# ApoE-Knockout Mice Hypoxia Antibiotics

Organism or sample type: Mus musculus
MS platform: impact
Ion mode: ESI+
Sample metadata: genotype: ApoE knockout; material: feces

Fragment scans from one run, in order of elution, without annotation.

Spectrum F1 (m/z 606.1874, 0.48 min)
dominant (over 50%)	172.072, 348.103
major (15 to 50%)	126.079
minor (4 to 15%)	113.024, 128.045, 141.018, 159.029, 173.075, 217.118, 349.102

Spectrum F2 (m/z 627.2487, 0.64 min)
dominant (over 50%)	167.033, 274.092
major (15 to 50%)	121.029, 126.054, 138.054, 186.075, 189.088, 197.045, 204.087, 292.101

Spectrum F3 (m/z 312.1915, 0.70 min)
dominant (over 50%)	180.087
major (15 to 50%)	116.069, 213.122
minor (4 to 15%)	84.042, 126.073, 153.043, 162.071, 180.009, 185.026, 214.125

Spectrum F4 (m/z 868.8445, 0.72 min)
dominant (over 50%)	274.091
major (15 to 50%)	167.032, 168.065, 204.087, 217.117, 275.097, 292.100, 573.251, 603.299, 789.357

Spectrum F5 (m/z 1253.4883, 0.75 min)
dominant (over 50%)	204.086, 274.092, 292.102
major (15 to 50%)	186.077, 189.087, 306.166, 495.181, 509.243, 657.233, 800.337

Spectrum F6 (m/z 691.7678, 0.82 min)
dominant (over 50%)	274.093
major (15 to 50%)	126.055, 138.055, 167.033, 186.076, 197.044, 204.086, 219.134, 292.103, 435.208

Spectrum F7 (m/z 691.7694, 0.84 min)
dominant (over 50%)	274.091
major (15 to 50%)	121.029, 167.034, 186.076, 196.060, 197.043, 204.086, 219.133, 292.101, 435.206

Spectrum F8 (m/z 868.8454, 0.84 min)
dominant (over 50%)	274.091
major (15 to 50%)	167.034, 197.044, 204.088, 217.118, 275.096, 292.101, 555.239, 573.251, 789.363

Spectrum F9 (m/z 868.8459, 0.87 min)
dominant (over 50%)	274.092
major (15 to 50%)	167.033, 197.045, 204.086, 217.119, 292.103, 555.243, 573.251, 789.363
minor (4 to 15%)	275.094

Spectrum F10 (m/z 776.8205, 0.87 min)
dominant (over 50%)	274.091
major (15 to 50%)	126.054, 167.034, 197.044, 204.086, 292.100, 399.186, 498.251, 516.264, 605.313

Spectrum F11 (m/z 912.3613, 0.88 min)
dominant (over 50%)	274.091
major (15 to 50%)	292.102, 660.283, 876.394
minor (4 to 15%)	167.034, 204.087, 217.117, 275.095, 642.274, 877.392

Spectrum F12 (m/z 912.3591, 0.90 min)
dominant (over 50%)	274.092
major (15 to 50%)	204.087, 292.101, 660.284, 876.394
minor (4 to 15%)	167.034, 197.043, 275.094, 642.275, 877.393

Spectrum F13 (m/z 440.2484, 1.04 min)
dominant (over 50%)	213.124
major (15 to 50%)	114.037, 155.117, 160.044, 163.103, 169.133, 183.112, 200.138, 213.084, 230.113

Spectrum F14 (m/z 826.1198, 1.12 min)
dominant (over 50%)	622.028
major (15 to 50%)	188.070
minor (4 to 15%)	146.060, 189.072, 205.096, 623.034
trace (up to 4%)	168.067, 204.087, 206.098, 624.033

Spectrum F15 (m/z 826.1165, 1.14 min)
dominant (over 50%)	622.026
major (15 to 50%)	188.071, 623.029
minor (4 to 15%)	146.060, 189.070, 205.096, 624.036
trace (up to 4%)	144.076, 206.104, 622.934

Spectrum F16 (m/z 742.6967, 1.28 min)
dominant (over 50%)	274.090
major (15 to 50%)	100.076, 144.101, 167.034, 197.044, 204.086, 292.102, 306.168, 534.274, 535.279

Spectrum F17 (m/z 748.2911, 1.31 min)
dominant (over 50%)	274.090
major (15 to 50%)	121.028, 138.057, 167.032, 179.034, 197.044, 204.086, 292.103, 316.100, 506.247

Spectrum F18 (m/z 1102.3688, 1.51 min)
dominant (over 50%)	324.137, 368.126
major (15 to 50%)	307.109, 325.140, 369.129
minor (4 to 15%)	175.086, 209.091, 308.114, 326.133, 370.123

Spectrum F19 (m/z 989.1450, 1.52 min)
dominant (over 50%)	324.137
major (15 to 50%)	174.059, 175.086, 307.111, 325.140, 368.127
minor (4 to 15%)	151.087, 191.083, 279.116, 308.111

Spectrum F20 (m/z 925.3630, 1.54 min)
dominant (over 50%)	324.136
major (15 to 50%)	175.085, 204.086, 274.092, 292.101, 307.110, 325.140, 368.126, 534.276, 535.275

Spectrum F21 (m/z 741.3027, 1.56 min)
dominant (over 50%)	274.092
major (15 to 50%)	167.034, 189.087, 197.045, 204.086, 229.117, 292.102, 306.165, 534.275
minor (4 to 15%)	256.081

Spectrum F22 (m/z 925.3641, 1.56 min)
dominant (over 50%)	324.136
major (15 to 50%)	175.087, 204.087, 274.091, 292.104, 307.112, 325.140, 368.127, 495.185, 534.277

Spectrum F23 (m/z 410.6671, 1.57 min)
dominant (over 50%)	160.042, 225.122
major (15 to 50%)	114.037, 115.040, 128.072, 147.076, 213.123, 244.130, 255.134, 273.144

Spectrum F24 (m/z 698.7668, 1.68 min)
dominant (over 50%)	274.091
major (15 to 50%)	126.055, 167.033, 186.075, 197.044, 204.086, 247.109, 292.102, 316.131, 449.204

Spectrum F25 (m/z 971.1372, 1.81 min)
dominant (over 50%)	622.029
major (15 to 50%)	106.065, 192.048, 350.116
minor (4 to 15%)	160.043, 174.055, 333.089, 351.118, 623.032
trace (up to 4%)	211.071

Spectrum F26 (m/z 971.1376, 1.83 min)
dominant (over 50%)	622.029
major (15 to 50%)	106.065, 160.043, 192.047, 350.116
minor (4 to 15%)	174.055, 333.091, 351.118, 623.030
trace (up to 4%)	624.032

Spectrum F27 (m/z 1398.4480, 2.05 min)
dominant (over 50%)	160.043, 350.114
major (15 to 50%)	161.045, 191.082, 204.083, 351.114, 478.264
minor (4 to 15%)	162.040, 460.247, 496.270

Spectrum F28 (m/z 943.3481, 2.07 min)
dominant (over 50%)	160.043
major (15 to 50%)	350.116, 478.261
minor (4 to 15%)	161.045, 191.081, 351.118, 460.253, 462.266, 479.262, 480.275

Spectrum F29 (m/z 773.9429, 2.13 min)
dominant (over 50%)	126.021, 462.266, 480.277
major (15 to 50%)	337.252, 355.262, 463.269, 481.278
minor (4 to 15%)	338.254, 482.278, 498.288

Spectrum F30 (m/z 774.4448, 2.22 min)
dominant (over 50%)	462.266
major (15 to 50%)	337.251, 463.269, 480.276
minor (4 to 15%)	126.022, 319.241, 338.255, 464.266, 481.280, 498.287

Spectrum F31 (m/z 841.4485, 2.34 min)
dominant (over 50%)	247.109, 360.191
major (15 to 50%)	160.043, 237.124, 261.122, 265.116, 299.134, 378.198, 464.282, 491.274

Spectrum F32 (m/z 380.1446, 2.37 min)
dominant (over 50%)	188.107, 201.115, 202.121, 216.138
major (15 to 50%)	173.083, 182.049, 187.098, 217.142, 250.111
minor (4 to 15%)	203.125

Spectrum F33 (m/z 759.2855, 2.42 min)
dominant (over 50%)	184.073
major (15 to 50%)	297.122, 583.252, 584.258, 759.281
minor (4 to 15%)	185.078, 299.140, 330.173, 473.160, 741.270

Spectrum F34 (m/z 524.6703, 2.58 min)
dominant (over 50%)	160.043
major (15 to 50%)	106.065, 114.037, 201.065, 259.071, 333.089
minor (4 to 15%)	173.070, 191.081, 213.066, 217.064

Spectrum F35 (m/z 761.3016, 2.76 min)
dominant (over 50%)	299.139
major (15 to 50%)	184.073, 300.142, 475.170
minor (4 to 15%)	476.172
trace (up to 4%)	185.076, 301.144, 477.173

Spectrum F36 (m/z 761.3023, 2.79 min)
dominant (over 50%)	184.073
major (15 to 50%)	475.172
minor (4 to 15%)	185.076, 299.139, 476.171
trace (up to 4%)	186.079

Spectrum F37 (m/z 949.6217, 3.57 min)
dominant (over 50%)	496.339
major (15 to 50%)	104.106, 184.073, 497.342
minor (4 to 15%)	478.328, 498.344, 518.321
trace (up to 4%)	185.076, 459.249, 479.334

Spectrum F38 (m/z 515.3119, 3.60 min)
dominant (over 50%)	459.248
major (15 to 50%)	104.107, 146.981, 313.273
minor (4 to 15%)	460.250, 478.327
trace (up to 4%)	86.096, 184.073, 216.977, 415.219

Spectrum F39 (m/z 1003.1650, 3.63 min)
dominant (over 50%)	184.073, 496.339, 518.319
major (15 to 50%)	104.106, 459.247, 497.341, 519.324
minor (4 to 15%)	460.250, 498.343, 991.675

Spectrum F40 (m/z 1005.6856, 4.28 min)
dominant (over 50%)	524.371
major (15 to 50%)	184.073, 525.376
minor (4 to 15%)	104.107, 105.111, 185.081, 506.354, 507.358, 526.375, 546.355

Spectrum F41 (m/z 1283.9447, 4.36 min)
dominant (over 50%)	184.073
major (15 to 50%)	524.369, 760.581
minor (4 to 15%)	104.107, 185.077, 487.273, 525.374, 761.584, 782.560, 1283.942

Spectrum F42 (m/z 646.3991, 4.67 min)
dominant (over 50%)	469.365
major (15 to 50%)	199.021, 470.367
minor (4 to 15%)	165.091, 471.372, 646.404
trace (up to 4%)	162.999, 166.094, 181.008, 627.381

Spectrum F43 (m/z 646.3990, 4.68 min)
dominant (over 50%)	469.364
major (15 to 50%)	470.367
minor (4 to 15%)	165.092, 199.022, 471.372, 646.399
trace (up to 4%)	451.352, 468.358, 627.383, 628.397

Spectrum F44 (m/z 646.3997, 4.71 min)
dominant (over 50%)	469.364
major (15 to 50%)	470.368
minor (4 to 15%)	184.073, 199.022, 217.031, 468.349, 471.372, 646.397
trace (up to 4%)	165.091, 181.006

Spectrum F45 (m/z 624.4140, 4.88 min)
dominant (over 50%)	622.028
major (15 to 50%)	165.091, 540.006
minor (4 to 15%)	331.951, 393.971, 455.987, 475.992, 477.989, 558.016
trace (up to 4%)	413.979

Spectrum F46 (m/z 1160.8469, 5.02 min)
dominant (over 50%)	782.565, 783.569
major (15 to 50%)	146.982, 599.498, 723.495, 724.495
minor (4 to 15%)	577.517, 600.503, 780.549, 784.573

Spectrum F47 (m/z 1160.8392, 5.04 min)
dominant (over 50%)	782.565
major (15 to 50%)	146.980, 184.073, 599.500, 723.489, 783.570, 784.563, 808.575
minor (4 to 15%)	86.098, 577.522

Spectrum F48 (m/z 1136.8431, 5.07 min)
dominant (over 50%)	782.566, 783.569
major (15 to 50%)	146.981, 599.499, 723.488, 724.494, 784.574
minor (4 to 15%)	577.517, 600.500, 725.499

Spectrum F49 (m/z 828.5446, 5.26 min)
dominant (over 50%)	184.073
major (15 to 50%)	146.982, 645.480, 828.540
minor (4 to 15%)	162.960, 314.298, 367.180, 646.493, 650.641, 698.482

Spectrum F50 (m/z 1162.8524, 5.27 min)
dominant (over 50%)	782.566, 783.571
major (15 to 50%)	146.981, 184.072, 599.500, 723.491
minor (4 to 15%)	164.993, 600.502, 724.493, 784.573

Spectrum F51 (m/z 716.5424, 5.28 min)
dominant (over 50%)	184.072
major (15 to 50%)	575.501
minor (4 to 15%)	133.086, 168.063, 177.109, 185.075, 209.121, 282.280, 576.504, 577.526

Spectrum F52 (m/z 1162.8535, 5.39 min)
dominant (over 50%)	782.566
major (15 to 50%)	146.982, 184.074, 599.504, 723.491, 783.566
minor (4 to 15%)	577.521, 600.501, 724.497, 780.550

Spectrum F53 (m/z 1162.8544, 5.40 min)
dominant (over 50%)	146.980, 782.566
major (15 to 50%)	86.098, 184.073, 599.500, 723.494, 724.498, 782.460, 783.564, 784.563

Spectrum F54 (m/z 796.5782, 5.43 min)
dominant (over 50%)	184.072
major (15 to 50%)	146.982
minor (4 to 15%)	86.098, 124.999, 613.496, 625.516, 723.487, 738.482, 739.471, 796.576

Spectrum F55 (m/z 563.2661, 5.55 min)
dominant (over 50%)	563.266
minor (4 to 15%)	128.053, 184.075, 213.137, 264.268, 310.297, 445.233, 454.172, 490.230, 545.259

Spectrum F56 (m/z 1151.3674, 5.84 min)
dominant (over 50%)	184.073
major (15 to 50%)	146.982, 760.579, 782.565, 783.574
minor (4 to 15%)	577.518, 599.507, 723.500, 724.501, 761.589

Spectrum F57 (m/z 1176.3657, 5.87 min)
dominant (over 50%)	184.074, 782.564, 783.568
major (15 to 50%)	146.982, 599.504, 625.524, 723.498, 784.580, 806.562, 808.573

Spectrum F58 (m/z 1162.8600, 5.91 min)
dominant (over 50%)	184.073, 782.564
major (15 to 50%)	146.982, 723.492, 783.568
minor (4 to 15%)	104.107, 125.000, 599.497, 724.501, 760.582

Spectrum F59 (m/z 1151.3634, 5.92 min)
dominant (over 50%)	184.074
major (15 to 50%)	146.980, 723.491, 760.583, 782.562, 783.569
minor (4 to 15%)	185.074, 599.500, 761.590, 762.600

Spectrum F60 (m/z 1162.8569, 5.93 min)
dominant (over 50%)	184.074, 782.567
major (15 to 50%)	146.983, 577.516, 599.500, 723.495, 724.503, 760.582, 783.565, 784.562

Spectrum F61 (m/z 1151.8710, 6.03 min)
dominant (over 50%)	184.074
major (15 to 50%)	146.982, 723.494, 760.591, 782.570, 783.571
minor (4 to 15%)	185.076, 599.500, 600.501, 761.581

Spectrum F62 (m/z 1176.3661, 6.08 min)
dominant (over 50%)	184.074
major (15 to 50%)	146.983, 723.486, 782.566, 783.567, 784.562, 808.586, 809.578, 810.599
minor (4 to 15%)	811.592

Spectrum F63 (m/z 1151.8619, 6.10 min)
dominant (over 50%)	184.073
major (15 to 50%)	760.580, 782.568, 783.569
minor (4 to 15%)	146.983, 184.046, 599.499, 723.495, 724.480, 761.590

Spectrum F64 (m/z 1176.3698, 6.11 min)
dominant (over 50%)	184.074
major (15 to 50%)	146.983, 599.500, 760.587, 782.568, 783.566, 808.585, 810.584
minor (4 to 15%)	185.076, 747.495

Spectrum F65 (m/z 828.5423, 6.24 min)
dominant (over 50%)	184.072
major (15 to 50%)	146.980
minor (4 to 15%)	643.464, 645.479, 646.488, 647.498, 767.454, 769.466, 824.613, 825.582

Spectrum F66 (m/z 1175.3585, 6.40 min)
dominant (over 50%)	184.073, 782.562
major (15 to 50%)	146.982, 599.503, 783.575, 808.579
minor (4 to 15%)	724.499, 784.569, 806.563, 810.593

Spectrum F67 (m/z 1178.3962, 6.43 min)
dominant (over 50%)	184.073, 782.564
major (15 to 50%)	146.982, 599.504, 723.494, 783.565, 808.577
minor (4 to 15%)	185.075, 760.572, 810.598

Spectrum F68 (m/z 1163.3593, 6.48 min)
dominant (over 50%)	184.073
major (15 to 50%)	146.982, 723.498, 782.566
minor (4 to 15%)	599.508, 724.490, 761.589, 783.565, 784.580, 804.541

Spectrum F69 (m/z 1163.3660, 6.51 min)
dominant (over 50%)	184.073
major (15 to 50%)	146.981, 723.490, 782.565, 783.570
minor (4 to 15%)	185.077, 599.504, 724.492, 784.580, 808.587

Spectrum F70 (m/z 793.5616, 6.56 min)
dominant (over 50%)	184.073
major (15 to 50%)	185.076
minor (4 to 15%)	146.982, 186.078
trace (up to 4%)	86.096, 164.992, 599.495, 621.481, 733.504, 791.618

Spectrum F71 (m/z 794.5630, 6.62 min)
dominant (over 50%)	184.073
major (15 to 50%)	146.981
minor (4 to 15%)	86.100, 125.000, 185.077, 186.076, 600.509, 611.505, 792.536
trace (up to 4%)	737.506

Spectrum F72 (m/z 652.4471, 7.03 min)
dominant (over 50%)	218.154, 435.299
major (15 to 50%)	219.158, 436.304
minor (4 to 15%)	178.121, 250.251, 264.269, 265.275, 282.270, 300.291

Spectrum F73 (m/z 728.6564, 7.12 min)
dominant (over 50%)	184.073
major (15 to 50%)	165.092, 282.278
minor (4 to 15%)	283.281
trace (up to 4%)	86.096, 146.981, 185.077, 264.266, 284.290, 300.285

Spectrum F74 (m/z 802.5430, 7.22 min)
dominant (over 50%)	184.073
major (15 to 50%)	146.981, 619.470, 747.493
minor (4 to 15%)	164.993, 313.279, 620.471, 623.500, 743.461, 802.538

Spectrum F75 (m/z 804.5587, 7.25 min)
dominant (over 50%)	146.982, 184.073
major (15 to 50%)	619.468, 621.485, 623.502, 625.513, 747.495, 749.497
minor (4 to 15%)	603.536, 624.504

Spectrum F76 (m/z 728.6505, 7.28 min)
dominant (over 50%)	184.073
major (15 to 50%)	282.279, 283.283
minor (4 to 15%)	86.095, 165.093, 185.075, 252.269, 300.288, 301.291, 339.289

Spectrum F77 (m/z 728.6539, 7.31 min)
dominant (over 50%)	184.074
major (15 to 50%)	165.091, 282.279
minor (4 to 15%)	86.099, 146.982, 164.007, 264.265, 283.280, 301.290, 302.304

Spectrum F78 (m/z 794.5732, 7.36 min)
dominant (over 50%)	184.072
major (15 to 50%)	146.982
minor (4 to 15%)	86.098, 164.988, 184.018, 185.078, 186.082, 339.284, 611.405, 611.482

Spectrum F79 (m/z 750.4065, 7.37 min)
dominant (over 50%)	184.073
major (15 to 50%)	709.382, 710.387, 711.376
minor (4 to 15%)	86.096, 125.000, 146.983, 185.075, 385.278, 712.381

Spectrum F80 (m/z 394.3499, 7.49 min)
dominant (over 50%)	394.345
major (15 to 50%)	134.096
minor (4 to 15%)	135.096, 198.187
trace (up to 4%)	259.913, 313.207, 322.254, 323.261, 379.306

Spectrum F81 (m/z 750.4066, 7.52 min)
dominant (over 50%)	709.380
major (15 to 50%)	184.072, 710.380, 711.378, 712.388
minor (4 to 15%)	146.981, 185.076, 678.599, 694.354, 709.262

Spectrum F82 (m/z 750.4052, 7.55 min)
dominant (over 50%)	184.075, 709.380, 711.379
major (15 to 50%)	710.383, 712.385
minor (4 to 15%)	86.099, 119.087, 146.983, 164.990, 693.436

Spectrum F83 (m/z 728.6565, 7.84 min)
dominant (over 50%)	184.073, 282.280, 283.281
major (15 to 50%)	165.089
minor (4 to 15%)	137.095, 238.255, 252.265, 284.291, 300.293, 302.305
